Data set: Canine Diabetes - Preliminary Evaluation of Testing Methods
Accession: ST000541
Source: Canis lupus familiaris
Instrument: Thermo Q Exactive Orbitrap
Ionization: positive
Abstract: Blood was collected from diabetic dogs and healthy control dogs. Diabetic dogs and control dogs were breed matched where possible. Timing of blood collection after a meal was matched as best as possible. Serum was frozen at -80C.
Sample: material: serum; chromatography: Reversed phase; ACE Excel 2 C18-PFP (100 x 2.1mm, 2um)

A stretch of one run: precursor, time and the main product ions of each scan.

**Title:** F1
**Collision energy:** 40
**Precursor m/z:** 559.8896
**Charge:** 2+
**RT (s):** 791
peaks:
77.4320   769
83.1226   744
88.1235   763
89.0596   999
158.2784   817
243.9459   778
279.4594   791
385.2807   869
403.3070   823
462.9036   944
517.7294   918
614.6921   921

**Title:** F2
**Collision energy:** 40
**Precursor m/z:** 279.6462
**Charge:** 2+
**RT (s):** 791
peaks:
55.0545   142
56.9651   333
67.0543   806
69.0698   144
79.0543   110
81.0701   999
93.0704   79
95.0856   614
104.1067   134
109.1015   127
131.0017   127
138.5299   554
150.0381   88
157.5367   146
166.5432   101
184.0734   374
192.9108   166
198.9682   91
210.9216   343
233.9384   143
279.6462   273
321.0713   79

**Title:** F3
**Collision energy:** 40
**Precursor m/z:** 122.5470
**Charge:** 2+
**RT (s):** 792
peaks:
56.9651   681
58.5048   77
67.5100   328
70.0125   62
76.5151   351
79.0179   710
79.5198   30
85.5206   46
88.0231   999
88.5249   49
90.5259   94
97.0285   100
99.5310   108

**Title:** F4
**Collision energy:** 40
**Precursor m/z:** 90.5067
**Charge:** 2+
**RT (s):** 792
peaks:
53.9677   999
67.4928   992
97.4939   857
108.2545   909
131.1817   951
147.0217   971
147.6339   968

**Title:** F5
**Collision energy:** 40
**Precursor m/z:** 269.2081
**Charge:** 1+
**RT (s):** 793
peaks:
83.4912   121
149.0770   121
269.2064   999

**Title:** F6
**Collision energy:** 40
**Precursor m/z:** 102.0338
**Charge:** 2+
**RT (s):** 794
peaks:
56.9651   133
59.0606   196
60.0448   999
61.0398   91
61.0480   50
67.5101   44
76.5150   78
79.0178   37
88.0234   49

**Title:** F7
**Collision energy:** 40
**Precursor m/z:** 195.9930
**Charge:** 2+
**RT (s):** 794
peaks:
51.9404   509
67.9350   482
68.9429   464
72.9372   295
83.9297   285
84.9375   174
85.9455   297
102.9481   595
103.9557   226
113.9635   360
118.9428   169
119.9512   270
125.9638   484
131.9510   304
131.9742   312
143.9746   486
144.9827   308
149.9615   408
153.9585   288
155.9740   999
167.9720   185
178.9912   397

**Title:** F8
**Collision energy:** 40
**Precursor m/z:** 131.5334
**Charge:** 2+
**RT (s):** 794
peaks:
78.9989   32
87.0041   70
88.0043   577
88.5063   25
89.0021   149
97.0096   999
97.5115   55
98.0072   276
99.5121   228
100.5100   61
106.0146   139
107.0124   40
108.5175   124
109.5151   26
115.9638   207
116.9719   86
117.9595   53
118.9678   24
133.9745   134
135.9698   39
138.9799   37

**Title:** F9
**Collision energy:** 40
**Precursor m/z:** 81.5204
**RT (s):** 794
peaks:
54.0342   999

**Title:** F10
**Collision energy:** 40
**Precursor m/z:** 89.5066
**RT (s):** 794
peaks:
56.7900   630
72.0808   999

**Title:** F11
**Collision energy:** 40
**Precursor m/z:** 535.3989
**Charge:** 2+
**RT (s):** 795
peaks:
89.0596   999
101.0600   223
101.0964   192
103.0756   781
105.9552   185
112.8368   170
115.2014   194
149.9709   196
159.1381   232
299.0454   218
308.1280   187
315.5786   216
411.1017   203
456.5406   207
869.2279   221
876.7979   231
933.2858   250

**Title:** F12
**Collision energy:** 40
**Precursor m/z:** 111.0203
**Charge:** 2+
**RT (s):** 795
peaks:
55.0417   37
72.9375   40
76.5151   36
87.0040   490
87.5053   48
88.0043   705
88.5033   67
89.0021   198
96.0095   155
97.0095   999
98.0070   190
99.5121   54
100.6024   31
106.0151   177
113.9635   218
115.9644   347
116.9722   67
117.9600   57
131.9740   62
133.9751   188
134.6958   36
216.0526   37

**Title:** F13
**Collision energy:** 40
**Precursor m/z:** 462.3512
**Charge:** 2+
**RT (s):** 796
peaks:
66.1353   673
66.7968   602
75.7419   597
77.5873   541
89.0596   960
103.0751   999
113.5410   767
115.9431   574
149.4489   548
161.1968   619
230.6972   782
295.2993   669
608.7867   794
695.4144   648
883.7000   847

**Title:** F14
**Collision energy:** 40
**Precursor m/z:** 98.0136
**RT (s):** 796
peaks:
56.0498   999
57.0451   184
57.0532   116
75.0062   20

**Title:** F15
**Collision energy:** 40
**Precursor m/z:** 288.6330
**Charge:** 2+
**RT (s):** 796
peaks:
64.6030   441
81.5713   475
86.0966   619
104.1077   547
124.0873   999
126.3360   560
165.1122   457
184.0735   815
198.1219   460
199.0802   427
292.6632   498
300.8171   588
316.3383   556
388.4451   548

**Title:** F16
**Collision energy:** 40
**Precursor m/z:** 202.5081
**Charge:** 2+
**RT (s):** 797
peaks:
52.6868   800
56.4773   748
58.4381   746
59.1115   798
60.2739   806
61.5988   798
64.0068   723
102.9481   993
136.0005   888
172.6656   999
332.4525   860
392.9332   954

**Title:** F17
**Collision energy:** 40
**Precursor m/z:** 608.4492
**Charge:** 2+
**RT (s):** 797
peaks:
87.0441   155
88.8276   86
89.0596   999
99.6397   91
101.0595   155
103.0752   172
105.9573   87
122.7853   98
133.0860   380
160.5771   90
179.1172   80
191.1286   108
226.9061   92
275.0392   93
310.7975   86
337.9277   102
407.8977   100
442.9123   104
586.1005   110
739.0416   109
764.3702   106

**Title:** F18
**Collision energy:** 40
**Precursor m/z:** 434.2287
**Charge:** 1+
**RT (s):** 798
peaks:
55.0544   44
59.0314   185
61.0106   214
62.9900   34
71.0733   37
73.0470   104
75.0262   199
77.0418   999
78.9659   32
79.0210   277
86.0963   64
91.0576   626
92.0819   63
93.0368   612
95.0161   139
100.0577   37
105.0732   47
154.1800   30
162.0209   31
296.9844   30
345.7035   31
411.2124   217

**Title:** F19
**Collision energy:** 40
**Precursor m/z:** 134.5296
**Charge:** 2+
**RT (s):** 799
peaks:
90.0007   557
90.5025   35
91.0006   418
99.0059   999
99.5078   34
100.0058   772
101.5085   279
102.5082   136
108.0110   154
109.0108   113
110.5137   147
111.5140   32
113.0163   26
119.9571   218
120.9645   87
121.9570   96
121.9655   36
122.9642   37
123.9642   30
137.9674   189
139.9672   80
142.9731   39

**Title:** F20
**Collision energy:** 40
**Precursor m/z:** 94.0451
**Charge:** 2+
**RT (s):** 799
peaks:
54.0342   59
59.5214   149
68.5265   89
71.0291   999
71.5296   139
72.0279   92
77.0081   26
80.0344   489
80.5349   60
81.0331   54
82.5369   98
100.0243   24

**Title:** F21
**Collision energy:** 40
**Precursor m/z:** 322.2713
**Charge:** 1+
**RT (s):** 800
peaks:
156.1381   551
216.8625   522
287.7859   511
322.2710   999

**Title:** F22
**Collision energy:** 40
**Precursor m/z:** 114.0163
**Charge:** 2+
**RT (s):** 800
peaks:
59.5214   91
62.0239   27
62.9292   30
68.5265   77
71.0291   999
71.5299   29
74.0599   54
80.0343   454
82.5369   189
90.0007   168
91.0007   157
91.5421   28
97.0645   24
99.0060   188
100.0058   125
100.0243   28
108.0115   29
119.9567   49
121.9573   29
121.9661   112
123.9643   60
137.9675   24

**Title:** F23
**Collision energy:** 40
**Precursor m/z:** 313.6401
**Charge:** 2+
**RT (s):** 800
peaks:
52.3569   70
67.0543   130
79.0543   128
81.0701   161
85.9661   69
86.0966   825
91.0540   187
93.0700   89
104.1070   878
107.5982   87
118.9674   126
124.9994   596
125.9561   72
140.9842   184
143.0001   100
154.9996   113
167.0005   118
169.0163   98
184.0732   999
240.0953   80

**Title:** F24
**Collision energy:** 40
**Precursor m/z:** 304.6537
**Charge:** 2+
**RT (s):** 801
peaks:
69.4375   154
77.2205   146
86.0966   204
91.0544   170
104.1067   554
129.5251   212
138.5300   999
184.0743   221
236.2397   145
240.2247   147
304.6540   341
403.0712   174
430.7122   158

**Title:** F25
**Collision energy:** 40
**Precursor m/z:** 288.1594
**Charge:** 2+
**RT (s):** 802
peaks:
56.9653   544
73.5580   438
79.7259   428
83.0606   438
86.0966   784
104.1068   448
124.0879   587
125.0003   395
138.5301   936
165.1134   444
184.0733   921
187.8950   452
240.0990   999
313.2022   794
315.2016   505
389.2018   464
520.0851   475

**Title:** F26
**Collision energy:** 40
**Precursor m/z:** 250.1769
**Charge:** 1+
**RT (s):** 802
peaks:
75.9692   511
76.9086   528
202.2204   496
212.8130   535
250.1781   999

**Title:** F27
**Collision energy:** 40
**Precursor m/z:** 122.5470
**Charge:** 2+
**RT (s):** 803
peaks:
56.9651   732
58.5048   86
67.5100   341
70.0125   58
76.5151   338
79.0179   746
79.5198   31
85.5203   49
88.0232   999
88.5250   39
90.5259   97
97.0286   104
99.5310   131

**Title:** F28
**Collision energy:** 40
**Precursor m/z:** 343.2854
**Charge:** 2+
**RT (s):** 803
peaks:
56.9156   61
60.6977   63
61.4507   67
68.9508   61
78.3239   61
82.0652   127
86.0967   494
97.1000   66
124.9997   324
167.6492   67
184.0732   999
185.0792   74
251.4416   67
264.2687   690
265.2713   75

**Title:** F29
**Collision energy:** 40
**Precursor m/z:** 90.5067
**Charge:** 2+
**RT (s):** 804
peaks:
51.2030   881
51.8422   902
58.3674   864
69.1271   858
111.8071   947
143.7758   999

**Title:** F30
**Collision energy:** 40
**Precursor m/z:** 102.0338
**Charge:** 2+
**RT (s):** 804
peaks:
56.9651   136
59.0606   220
60.0447   999
61.0398   133
61.0480   37
67.5100   50
76.5151   62
79.0180   28
88.0233   43

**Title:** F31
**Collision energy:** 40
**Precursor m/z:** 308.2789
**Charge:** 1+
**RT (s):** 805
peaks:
56.9651   668
57.0700   711
86.0964   921
89.0596   459
104.1075   411
124.9997   774
151.0973   440
184.0733   999
192.9108   502
210.9228   414
240.1026   403

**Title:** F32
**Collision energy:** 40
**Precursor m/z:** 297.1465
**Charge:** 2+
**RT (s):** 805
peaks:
55.3964   201
57.0701   999
57.1944   191
71.0856   320
73.8755   203
81.0698   294
83.0857   254
93.0699   196
95.0856   245
115.9638   312
133.9746   299
138.2629   194
141.1249   194
213.9404   255
215.9562   476
217.9521   390
228.8938   253
233.8993   384
271.9815   372
468.3877   206
472.9835   223
505.2015   219

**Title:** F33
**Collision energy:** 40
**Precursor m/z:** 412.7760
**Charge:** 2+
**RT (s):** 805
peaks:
84.0466   185
86.0960   999
95.6021   198
156.5105   182
161.7375   199
170.1454   218
297.3970   242
319.1939   290
337.2056   991
360.2184   208
395.0403   218
506.3603   771

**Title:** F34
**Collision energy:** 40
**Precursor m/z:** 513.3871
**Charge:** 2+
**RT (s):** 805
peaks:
86.0799   484
89.0599   999
96.4639   485
98.4919   580
103.0753   929
263.9406   557

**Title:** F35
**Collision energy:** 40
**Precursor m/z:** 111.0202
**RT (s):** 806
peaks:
87.0039   432
88.0041   807
89.0021   195
90.1116   48
96.0089   231
97.0095   999
98.0070   278
106.0147   94

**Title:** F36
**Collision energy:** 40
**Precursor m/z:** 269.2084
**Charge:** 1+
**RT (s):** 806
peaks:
58.7269   193
102.3387   239
127.7587   211
128.3621   208
133.8216   189
155.3168   223
221.2800   222
269.2076   999

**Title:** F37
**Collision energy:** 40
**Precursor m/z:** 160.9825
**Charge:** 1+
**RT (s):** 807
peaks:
75.0111   930
119.0597   999

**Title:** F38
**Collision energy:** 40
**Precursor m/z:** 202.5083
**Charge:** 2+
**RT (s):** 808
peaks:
52.0033   322
52.1605   317
53.6509   312
56.4569   379
69.6779   443
92.0835   999
93.3453   353
97.9384   362
102.9487   526
155.9743   410
190.9968   403
303.8387   358

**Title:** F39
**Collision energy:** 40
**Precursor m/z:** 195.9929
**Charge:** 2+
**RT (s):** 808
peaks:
51.9402   149
67.9350   137
68.9428   194
84.9375   144
85.9453   123
95.0491   999
96.0524   108
102.9478   325
113.9635   129
119.9509   100
121.0286   185
125.9634   213
126.9719   108
131.9744   186
143.9747   215
149.0599   224
149.9609   168
155.9742   473
167.0702   364
167.9714   128
172.9771   136
178.9910   164

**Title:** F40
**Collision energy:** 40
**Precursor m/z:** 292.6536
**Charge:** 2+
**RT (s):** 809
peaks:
60.9579   422
83.0863   431
92.0763   852
104.1071   782
116.0544   451
123.0585   595
137.1480   418
138.3111   440
138.5302   517
166.7419   449
198.1826   461
276.3883   485
292.6530   999
300.0807   421
333.3203   437
469.2716   593

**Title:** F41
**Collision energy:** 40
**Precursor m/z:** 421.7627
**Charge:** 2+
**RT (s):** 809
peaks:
64.7698   148
66.0537   135
71.0113   156
71.0728   176
71.1996   154
77.1941   142
86.0966   999
91.9831   165
102.0915   172
124.9996   285
155.1927   167
184.0733   405
245.2256   179
270.4752   165
506.3608   346
532.7715   175

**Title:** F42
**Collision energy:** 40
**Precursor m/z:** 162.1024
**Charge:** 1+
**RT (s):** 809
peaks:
72.2352   297
78.4081   251
88.3554   254
93.6515   303
111.7589   245
126.7672   261
130.4521   282
162.1023   999

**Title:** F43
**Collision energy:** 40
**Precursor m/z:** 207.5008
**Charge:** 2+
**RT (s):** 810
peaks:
56.9651   58
68.9429   25
84.9597   999
102.9703   221
115.9642   23
120.9808   60
125.9858   52
143.9965   110
155.9750   59

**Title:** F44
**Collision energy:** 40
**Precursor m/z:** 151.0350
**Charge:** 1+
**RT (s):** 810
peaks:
67.9350   21
78.9989   40
87.0041   37
88.0043   726
97.0096   999
106.0146   127
111.0202   137
115.9638   242
116.9718   84
133.9748   147
138.9796   55

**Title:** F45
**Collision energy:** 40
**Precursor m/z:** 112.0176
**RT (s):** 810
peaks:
88.0041   557
89.0021   602
92.0828   198
97.0095   999
98.0074   574
99.0060   90
106.0146   123

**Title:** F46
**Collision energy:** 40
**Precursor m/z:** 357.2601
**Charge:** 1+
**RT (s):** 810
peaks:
60.0035   17
61.9391   16
152.9044   20
184.0732   26
357.2608   999

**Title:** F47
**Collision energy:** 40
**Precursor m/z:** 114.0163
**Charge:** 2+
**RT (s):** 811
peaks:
59.5213   51
68.5267   32
69.0699   38
71.0292   999
71.5295   54
74.0602   82
80.0344   570
80.5358   43
82.5370   199
90.0005   226
91.0008   104
91.5425   39
91.9994   32
98.2481   24
99.0060   369
100.0060   228
119.9573   47
121.9572   42
121.9661   208
123.9643   96
137.9674   35
223.6498   24

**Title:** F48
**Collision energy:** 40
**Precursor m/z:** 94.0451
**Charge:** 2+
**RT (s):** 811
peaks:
54.0341   44
58.5323   20
59.5214   171
60.0441   21
68.0497   23
68.5265   128
71.0291   999
71.5294   44
72.0280   41
80.0344   450
80.5348   35
81.2921   21
82.5371   202
91.5425   36
96.0444   23
105.0445   28

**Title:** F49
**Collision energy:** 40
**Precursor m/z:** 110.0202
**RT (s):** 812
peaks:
57.9352   26
71.0310   22
71.9402   27
72.9372   94
74.9976   58
84.0030   37
87.0040   999
88.0043   286
96.0093   249
97.0095   413
106.0146   57

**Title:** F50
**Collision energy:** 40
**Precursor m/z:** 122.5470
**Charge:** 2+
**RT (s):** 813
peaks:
56.9651   706
58.5048   65
67.5100   314
70.0123   55
76.5151   354
79.0177   717
79.5199   31
85.5204   57
88.0231   999
88.5251   42
90.5259   99
97.0283   103
99.5310   120

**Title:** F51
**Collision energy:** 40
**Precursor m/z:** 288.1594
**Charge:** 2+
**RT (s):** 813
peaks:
56.9650   356
57.0702   177
60.0812   110
71.0855   69
86.0967   286
104.1068   547
112.9910   124
124.9993   199
129.5239   130
131.0013   274
138.5299   999
147.5345   61
149.0122   259
157.5377   456
166.5429   335
169.0455   57
184.0732   574
198.9672   115
228.9776   117
267.6465   246
268.1486   118
276.6520   294

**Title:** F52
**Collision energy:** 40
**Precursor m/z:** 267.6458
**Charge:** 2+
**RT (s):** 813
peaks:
58.7074   988
72.1786   925
74.5761   965
78.6709   999
89.5602   972
162.0658   903
391.2041   959

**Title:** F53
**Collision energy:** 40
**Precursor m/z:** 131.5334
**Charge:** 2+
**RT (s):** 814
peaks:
76.4961   24
78.9988   36
87.0040   62
88.0043   694
89.0020   163
97.0095   999
97.5115   49
98.0072   292
99.5121   246
100.5100   63
106.0146   130
107.0121   38
108.5175   117
109.5154   36
111.0203   27
115.9638   217
116.9720   87
117.9595   53
118.9672   24
133.9745   153
135.9697   37
138.9797   45

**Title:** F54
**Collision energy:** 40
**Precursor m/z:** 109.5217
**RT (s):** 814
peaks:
71.9402   48
72.9371   58
74.9976   131
77.9986   41
84.0027   88
86.0063   68
87.0040   999
90.9476   51
96.0092   335
98.0135   50

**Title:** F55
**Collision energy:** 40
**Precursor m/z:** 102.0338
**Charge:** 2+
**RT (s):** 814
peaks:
56.9651   85
59.0606   136
60.0448   999
61.0399   99
61.0479   50
67.5100   35
76.5152   36
79.0180   26
88.0230   42

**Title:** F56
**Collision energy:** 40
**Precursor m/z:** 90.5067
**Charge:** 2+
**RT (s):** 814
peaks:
56.7558   457
57.0791   482
59.2585   467
64.8011   458
79.7986   478
80.7348   479
92.0828   999
151.4105   542

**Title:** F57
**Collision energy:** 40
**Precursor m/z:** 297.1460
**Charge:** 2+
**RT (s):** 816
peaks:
52.7366   341
57.0703   999
58.3180   330
59.4260   399
63.7187   437
70.0190   401
71.0856   385
74.6690   370
80.6353   388
88.9676   374
92.0823   412
95.0855   473
105.0448   460
115.9643   610
116.8865   381
117.3457   386
129.1917   492
228.8921   444
233.8996   867
501.7967   458
520.0287   579

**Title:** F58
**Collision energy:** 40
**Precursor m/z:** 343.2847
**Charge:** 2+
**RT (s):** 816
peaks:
82.0653   105
82.3628   67
83.0860   60
86.0965   511
94.5118   60
99.3090   68
105.9944   56
124.9998   285
150.6896   71
164.9353   66
184.0732   999
184.4396   63
226.5017   58
264.2675   567
265.2708   79
445.2967   72
463.9300   69
475.4474   67
499.0004   63
507.7917   68
648.4809   68

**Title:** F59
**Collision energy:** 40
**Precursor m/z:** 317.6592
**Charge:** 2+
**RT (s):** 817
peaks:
55.0546   166
57.0703   999
67.0546   255
71.0856   686
81.0702   255
83.0856   177
85.1013   214
86.0966   510
95.0856   400
102.0911   354
104.1071   357
124.9997   173
184.0734   348
199.9378   251
240.0995   494
256.0253   394
258.0009   309
259.0113   196
272.9923   263
274.0348   201
314.0301   466
332.0410   402

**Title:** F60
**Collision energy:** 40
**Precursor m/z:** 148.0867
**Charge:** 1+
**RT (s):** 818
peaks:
60.8778   72
64.9275   870
65.3676   80
123.9643   999
129.7095   82
130.2722   79
148.0863   651

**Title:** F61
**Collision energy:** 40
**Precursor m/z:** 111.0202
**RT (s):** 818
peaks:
57.9350   42
75.9942   34
87.0040   382
88.0043   517
89.0022   52
96.0095   157
97.0095   999
98.0073   240
106.0142   50

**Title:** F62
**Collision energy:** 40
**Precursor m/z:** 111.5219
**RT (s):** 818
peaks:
57.9304   43
88.0042   682
89.0020   259
97.0096   999
98.0074   468
106.0145   94
108.9531   46

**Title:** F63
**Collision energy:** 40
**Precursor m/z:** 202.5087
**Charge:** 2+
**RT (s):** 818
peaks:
51.8887   674
81.8042   736
102.9486   759
110.9674   670
129.3241   749
143.9745   829
155.9749   999
161.5180   716
189.1589   749
310.8183   678
